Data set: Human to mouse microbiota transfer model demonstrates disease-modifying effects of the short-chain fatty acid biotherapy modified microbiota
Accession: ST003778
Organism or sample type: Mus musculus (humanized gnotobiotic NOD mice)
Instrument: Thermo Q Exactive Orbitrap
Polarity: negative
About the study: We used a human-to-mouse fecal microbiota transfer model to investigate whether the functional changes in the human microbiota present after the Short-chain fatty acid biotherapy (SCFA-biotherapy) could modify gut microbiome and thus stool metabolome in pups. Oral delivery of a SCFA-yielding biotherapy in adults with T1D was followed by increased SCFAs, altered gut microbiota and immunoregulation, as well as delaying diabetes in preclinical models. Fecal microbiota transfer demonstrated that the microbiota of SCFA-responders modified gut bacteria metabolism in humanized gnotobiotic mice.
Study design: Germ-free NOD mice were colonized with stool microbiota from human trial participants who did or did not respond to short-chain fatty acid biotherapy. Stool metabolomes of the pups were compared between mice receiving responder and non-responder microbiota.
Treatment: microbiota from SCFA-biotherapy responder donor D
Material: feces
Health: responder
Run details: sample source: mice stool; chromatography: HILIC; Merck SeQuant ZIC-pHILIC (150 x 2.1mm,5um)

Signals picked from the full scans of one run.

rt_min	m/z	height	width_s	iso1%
8.12	123.9019	1.4e6	150	-
8.12	675.3887	1.3e6	23	45
8.12	139.0035	1.1e6	33	-
8.12	301.0918	9.6e5	23	-
8.12	318.1668	8.9e5	38	-
8.12	245.0124	6.6e5	13	-
8.12	309.1096	5.4e5	26	-
8.12	326.0880	4.8e5	35	-
8.12	321.1452	4.4e5	32	-
8.12	278.0674	4.4e5	27	-
8.12	437.1559	3.8e5	6	-
8.12	374.1576	3.3e5	8	-
8.12	296.0771	3.3e5	10	-
8.14	206.0126	2.2e6	12	-
8.14	222.1247	6.3e5	35	-
8.14	247.0280	5.6e5	41	-
8.14	342.1195	3.8e5	15	-
8.14	177.0772	3.7e5	26	-
8.14	287.1255	3.4e5	50	-
8.14	371.0971	3.3e5	19	-
8.14	117.0555	2.8e5	22	-
8.14	306.0979	2.7e5	9	-
8.15	319.5762	4.7e5	5	-
8.15	205.0351	4.3e5	12	-
8.15	359.0966	4.3e5	22	-
8.15	375.1565	3.9e5	11	-
8.15	118.9806	3.8e5	9	-
8.15	339.0717	3.8e5	29	-
8.15	274.0928	3.0e5	5	-
8.15	289.1076	2.7e5	13	-
8.17	364.1633	1.0e6	26	-
8.17	331.0830	6.2e5	20	-
8.17	211.0975	5.0e5	20	-
8.17	595.1295	3.8e5	15	-
8.17	439.1724	3.8e5	39	-
8.17	256.0934	3.4e5	24	-
8.17	355.1629	3.3e5	6	-
8.17	286.1292	3.1e5	33	-
8.17	412.1247	3.0e5	7	-
8.17	288.0843	2.9e5	16	-
8.18	341.1473	2.0e6	45	-
8.18	114.0685	8.3e5	15	-
8.18	218.1222	7.6e5	34	-
8.18	218.0127	3.5e5	11	-
8.18	275.0920	3.1e5	8	-
8.18	248.0928	2.9e5	6	-
8.18	421.1295	2.7e5	7	-
8.20	229.1442	1.7e6	30	-
8.20	234.0435	3.4e5	6	-
8.20	435.1755	2.8e5	5	-
8.20	140.0352	2.6e5	21	-
8.21	226.0911	1.7e6	40	-
8.21	278.1150	6.7e5	35	-
8.21	232.0470	6.6e5	16	-
8.21	394.1137	3.7e5	29	-
8.21	207.0664	3.2e5	10	-
8.21	240.0508	2.9e5	10	-
8.21	154.9807	2.9e5	25	-
8.21	111.0449	2.6e5	8	-
8.23	258.0624	5.7e5	19	-
8.23	271.0942	4.4e5	24	-
8.23	180.0301	3.4e5	5	-
8.23	134.0471	3.2e5	14	-
8.23	272.0611	2.7e5	18	-
8.24	247.0604	7.0e5	13	-
8.24	130.0872	4.4e5	50	-
8.24	135.0450	4.0e5	29	-
8.26	211.0280	1.9e6	15	-
8.26	167.0347	1.5e6	17	-
8.26	115.0399	1.4e6	32	-
8.26	152.0716	6.4e5	16	-
8.26	209.0818	4.3e5	21	-
8.26	205.0175	3.4e5	13	-
8.26	109.0293	3.4e5	22	-
8.27	202.0718	1.9e6	63	-
8.27	333.1337	1.8e6	18	-
8.27	350.1841	5.1e5	17	-
8.27	267.0179	4.8e5	19	-
8.27	206.0778	3.2e5	10	-
8.27	123.0323	2.8e5	8	-
8.29	145.0141	1.8e6	14	-
8.29	258.0441	5.9e5	11	-
8.29	258.9609	5.1e5	15	-
8.29	231.0984	3.6e5	54	-
8.29	421.1603	3.6e5	15	-
8.29	403.1495	3.1e5	11	-
8.29	372.1888	2.7e5	7	-
8.30	176.0750	2.4e6	15	-
8.30	131.0824	1.0e6	11	-
8.30	399.0813	6.8e5	12	-
8.30	152.0352	5.5e5	22	-
8.30	260.9589	4.6e5	15	-
8.30	300.0724	4.5e5	43	-
8.30	239.0922	3.6e5	26	-
8.30	112.9854	3.1e5	45	-
8.30	303.1447	3.0e5	7	-
8.30	946.4310	3.0e5	15	-
8.32	163.0069	7.5e5	13	-
8.32	379.1768	6.0e5	27	-
8.32	168.0301	5.3e5	30	-
8.32	334.1381	5.0e5	23	-
8.32	371.0614	3.8e5	29	-
8.32	372.2138	3.2e5	15	-
8.32	412.1846	3.1e5	11	-
8.32	413.1613	3.0e5	15	-
8.32	136.0403	2.9e5	16	-
8.33	289.5658	4.2e5	11	-
8.33	161.0592	3.3e5	12	-
8.33	437.1562	3.1e5	26	-
8.33	218.0946	3.0e5	25	-
8.33	350.1246	2.9e5	17	-
8.33	329.1355	2.9e5	28	-
8.33	284.1132	2.7e5	5	-
8.33	85.0293	2.7e5	18	-
8.33	283.1293	2.5e5	7	-
8.35	166.0596	1.5e6	12	-
8.35	99.0450	4.9e5	21	-
8.35	236.0234	4.0e5	20	-
8.35	180.0957	3.4e5	11	-
8.35	374.1571	2.9e5	5	-
8.36	160.0614	1.1e6	30	-
8.36	126.0672	5.0e5	13	-
8.36	350.0716	4.1e5	16	-
8.36	215.1032	3.4e5	36	-
8.36	265.0377	2.9e5	9	-
8.36	412.1245	2.8e5	10	-
8.36	226.0178	2.8e5	8	-
8.38	217.0911	8.5e5	38	-
8.38	288.0808	4.6e5	12	-
8.38	357.1195	2.9e5	13	-
8.38	480.2182	2.8e5	8	-
8.39	348.1201	7.7e5	21	-
8.39	359.1144	7.3e5	16	-
8.39	292.1301	3.7e5	20	-
8.39	237.0768	3.2e5	16	-
8.39	343.1301	3.0e5	22	-
8.41	242.1031	2.5e6	66	-
8.41	201.0403	2.3e6	63	-
8.41	315.1675	1.4e6	56	-
8.41	461.1076	1.0e6	24	-
8.41	103.0399	6.8e5	23	-
8.41	323.0540	3.8e5	9	-
8.41	242.0773	3.7e5	26	-
8.41	440.1487	3.7e5	18	-
8.41	376.1519	3.7e5	67	-
8.41	371.2182	2.6e5	7	-
8.43	216.0510	1.9e6	20	-
8.43	175.0610	9.1e5	41	-
8.43	281.1259	7.1e5	25	-
8.43	181.0981	4.4e5	47	-
8.43	186.0407	4.2e5	36	-
8.43	313.0916	4.0e5	19	-
8.43	239.0671	3.3e5	19	-
8.43	257.0784	3.2e5	26	-
8.43	272.0602	2.8e5	16	-
8.44	258.1454	2.1e6	58	-
8.44	219.0876	4.6e5	49	-
8.44	281.0996	3.3e5	36	-
8.44	442.1938	3.3e5	19	-
8.44	158.0823	2.6e5	13	-
8.46	399.1013	1.2e6	13	-
8.46	183.0297	1.1e6	18	-
8.46	158.0457	6.5e5	60	-
8.46	233.0123	5.2e5	17	-
8.46	342.1197	2.7e5	20	-
8.47	154.0620	1.4e6	21	-
8.47	155.0712	7.0e5	29	-
8.47	374.1353	3.1e5	9	-
8.47	489.1974	2.9e5	12	-
8.49	295.1299	1.1e6	74	-
8.49	169.0141	5.7e5	14	-
8.49	300.1077	5.5e5	42	-
8.49	167.0459	5.4e5	20	-
8.49	220.0284	5.0e5	14	-
8.50	251.0559	1.7e6	19	-
8.50	563.1498	5.3e5	22	-
8.50	108.0453	3.5e5	26	-
8.50	319.1301	3.3e5	17	-
8.50	259.1492	3.1e5	20	-
8.50	117.0192	2.8e5	8	-
8.52	249.0878	1.3e6	22	-
8.52	277.1190	3.8e5	18	-
8.52	329.1829	3.4e5	10	-
8.52	153.0558	2.7e5	24	-
8.53	192.0666	2.2e6	14	-
8.53	302.0814	1.2e6	15	-
8.53	314.1371	1.2e6	22	-
8.53	136.9913	7.0e5	13	-
8.53	274.0931	4.2e5	5	-
8.53	157.0869	3.9e5	45	-
8.53	191.0826	3.6e5	15	-
8.53	680.3489	3.5e5	12	-
8.53	159.0662	3.4e5	19	-
8.53	215.1288	3.4e5	19	-
8.53	414.0865	3.3e5	13	-
8.53	253.1192	3.3e5	24	-
8.53	274.1410	3.2e5	5	-
8.53	201.0878	2.9e5	15	-
8.55	232.0829	8.2e5	20	-
8.55	385.1133	6.9e5	24	-
